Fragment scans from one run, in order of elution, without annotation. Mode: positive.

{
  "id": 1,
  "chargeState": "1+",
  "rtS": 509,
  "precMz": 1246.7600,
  "ms2": [[79.9149,6],[90.9766,42],[121.9220,8],[158.9639,56],[201.8457,8],[226.9514,100],[247.2978,6],[323.3633,7],[362.9247,7],[377.3500,7],[1050.9668,7]]
}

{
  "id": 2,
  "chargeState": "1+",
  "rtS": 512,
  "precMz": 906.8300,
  "ms2": [[79.9502,1],[90.9766,40],[157.9062,1],[158.9642,49],[176.9530,2],[226.9515,100],[294.9384,3],[310.9753,1],[332.2272,2],[351.2175,1],[362.9254,15],[408.7814,2],[426.7308,2],[430.9146,11]]
}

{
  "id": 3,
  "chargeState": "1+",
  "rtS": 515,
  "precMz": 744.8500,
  "ms2": [[64.9779,52],[90.9766,16],[115.0824,3],[158.9639,8],[200.9521,100],[226.9515,15],[336.9266,35],[626.6445,4]]
}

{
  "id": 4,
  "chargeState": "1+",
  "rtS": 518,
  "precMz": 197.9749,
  "ms2": [[53.9842,3],[62.9821,100],[81.0330,4],[90.9764,7],[91.0544,9],[129.9878,61]]
}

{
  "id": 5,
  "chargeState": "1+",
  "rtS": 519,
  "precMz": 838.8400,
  "ms2": [[90.9767,41],[158.9643,47],[226.9517,100],[294.9384,5],[362.9265,14],[430.9152,9],[515.0089,1],[775.5934,1]]
}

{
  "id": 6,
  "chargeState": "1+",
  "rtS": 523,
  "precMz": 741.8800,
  "ms2": [[62.9823,8],[90.9766,73],[129.9876,100],[158.9643,42],[197.9752,12],[198.9569,9],[226.9514,76],[265.9619,98],[308.7045,7],[565.9913,8],[662.4182,9]]
}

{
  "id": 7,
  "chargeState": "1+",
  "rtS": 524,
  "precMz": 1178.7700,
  "ms2": [[70.9439,5],[83.0364,5],[90.9767,38],[94.0772,5],[96.9634,5],[158.9641,54],[226.9519,100],[362.9241,8],[364.8384,6],[395.9381,6],[408.4556,5],[430.9129,7],[460.4208,6],[519.4672,6],[547.4613,6],[726.1183,6],[748.7581,5]]
}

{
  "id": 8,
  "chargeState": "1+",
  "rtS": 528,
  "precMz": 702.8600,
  "ms2": [[90.9766,47],[158.9641,55],[226.9516,100],[227.9541,1],[294.9371,5],[362.9269,12],[430.9133,2]]
}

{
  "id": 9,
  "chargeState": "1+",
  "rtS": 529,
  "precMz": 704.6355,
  "ms2": [[90.9766,57],[124.0445,6],[134.1553,7],[134.8348,7],[158.9641,77],[220.9028,7],[226.9518,100],[227.9551,40],[228.9568,8],[343.0865,6],[420.6642,7],[517.2103,7],[664.8977,7],[704.6322,64]]
}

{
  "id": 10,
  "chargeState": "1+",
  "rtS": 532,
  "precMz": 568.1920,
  "ms2": [[66.0890,3],[73.0472,4],[90.9767,100],[91.0575,14],[91.9799,8],[103.1315,4],[158.9642,86],[159.9676,21],[160.9682,6],[167.0562,5],[223.0640,7],[226.9513,94],[227.9544,42],[228.9566,18],[237.0789,17],[260.8026,5],[285.0091,9],[299.0618,25],[355.0699,18],[558.9352,4]]
}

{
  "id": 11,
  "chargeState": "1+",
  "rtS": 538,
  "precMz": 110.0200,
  "ms2": [[69.0450,4],[72.9374,4],[77.9989,5],[86.0064,3],[87.0041,100],[88.0042,12],[90.9476,3],[93.0448,1],[96.0093,13],[97.0096,8]]
}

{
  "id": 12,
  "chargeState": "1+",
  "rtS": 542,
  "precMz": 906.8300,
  "ms2": [[61.0535,1],[86.0961,1],[90.9766,34],[127.1306,1],[141.9023,1],[158.9640,46],[226.9515,100],[237.1325,1],[254.0597,1],[254.2164,1],[276.2145,1],[294.9375,1],[362.9267,14],[381.3350,2],[430.9142,12],[868.0836,2]]
}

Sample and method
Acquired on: Q Exactive
Preparation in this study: Stool (about 30 mg) extracted; C18 reversed-phase LC-MS/MS, positive mode, Q Exactive; 5 µL injection.
This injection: run type: standard; material: standard mix; method: C18 reversed-phase, positive mode, Q Exactive
Data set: SEED - Hyperbaric
MassIVE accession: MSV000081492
